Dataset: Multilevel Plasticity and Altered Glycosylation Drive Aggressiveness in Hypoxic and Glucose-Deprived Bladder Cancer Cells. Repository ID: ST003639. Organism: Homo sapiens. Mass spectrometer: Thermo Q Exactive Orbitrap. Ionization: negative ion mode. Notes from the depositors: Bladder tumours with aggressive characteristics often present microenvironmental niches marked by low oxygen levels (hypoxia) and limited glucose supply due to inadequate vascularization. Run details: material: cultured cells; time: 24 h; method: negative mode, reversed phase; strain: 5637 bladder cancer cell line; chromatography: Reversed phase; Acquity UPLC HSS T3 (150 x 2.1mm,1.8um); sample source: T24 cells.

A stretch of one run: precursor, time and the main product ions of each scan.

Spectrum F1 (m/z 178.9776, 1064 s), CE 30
Peak m/z,Abundance
134.9873,999
90.9971,719
178.9779,115
104.9271,40
103.9191,30

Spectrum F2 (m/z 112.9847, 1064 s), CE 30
Peak m/z,Abundance
68.9946,999

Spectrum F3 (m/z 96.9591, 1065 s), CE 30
Peak m/z,Abundance
96.9591,999
78.9579,91
79.9563,59

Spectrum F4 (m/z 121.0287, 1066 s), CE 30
Peak m/z,Abundance
121.0287,999
93.0337,186
77.1137,47
68.1889,45
81.1328,44
87.2782,44
80.2420,42
79.6228,42
60.4582,40
56.4647,35

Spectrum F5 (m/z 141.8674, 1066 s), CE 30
Peak m/z,Abundance
141.8677,999
123.9012,998
116.5751,124
56.7234,113
73.1690,106
67.1525,100
56.8588,96
72.5441,94
57.1644,86

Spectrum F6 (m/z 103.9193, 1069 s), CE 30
Peak m/z,Abundance
103.9193,999
87.9243,36
78.5089,13
63.5524,11

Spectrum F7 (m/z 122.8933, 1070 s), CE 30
Peak m/z,Abundance
122.8932,999
78.9970,820
94.9919,287
87.9238,228
95.0131,184
105.9348,93

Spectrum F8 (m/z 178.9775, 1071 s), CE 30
Peak m/z,Abundance
134.9873,999
90.9971,746
178.9775,120
104.9271,49

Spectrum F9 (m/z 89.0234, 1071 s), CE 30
Peak m/z,Abundance
89.0234,999
58.5561,23
69.0568,20

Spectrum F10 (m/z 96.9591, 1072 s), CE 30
Peak m/z,Abundance
96.9591,999
78.9579,91
79.9562,53

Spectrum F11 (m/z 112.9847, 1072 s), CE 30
Peak m/z,Abundance
68.9946,999

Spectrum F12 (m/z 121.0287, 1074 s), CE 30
Peak m/z,Abundance
121.0287,999
93.0337,85
95.9424,48
53.0226,39

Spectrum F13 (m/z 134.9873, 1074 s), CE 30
Peak m/z,Abundance
90.9972,999
103.9193,251
104.9267,194
94.9919,118
90.9238,96
124.0080,65
87.9241,62
69.0498,59
88.8644,52

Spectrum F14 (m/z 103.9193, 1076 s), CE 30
Peak m/z,Abundance
103.9193,999
87.9242,73
80.4260,16
66.7734,16
94.3855,12
64.3006,11

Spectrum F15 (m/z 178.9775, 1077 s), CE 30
Peak m/z,Abundance
134.9873,999
90.9971,628
178.9778,127
104.9272,47

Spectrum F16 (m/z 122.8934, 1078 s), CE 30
Peak m/z,Abundance
78.9969,999
122.8933,854
87.9242,551
94.9921,402
95.0128,318
57.0131,71
64.0655,70

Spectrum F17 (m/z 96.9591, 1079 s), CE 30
Peak m/z,Abundance
96.9591,999
78.9580,90
79.9562,59

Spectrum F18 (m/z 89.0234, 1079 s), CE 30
Peak m/z,Abundance
89.0234,999
84.2381,28

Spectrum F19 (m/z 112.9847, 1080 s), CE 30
Peak m/z,Abundance
68.9946,999
112.9847,34
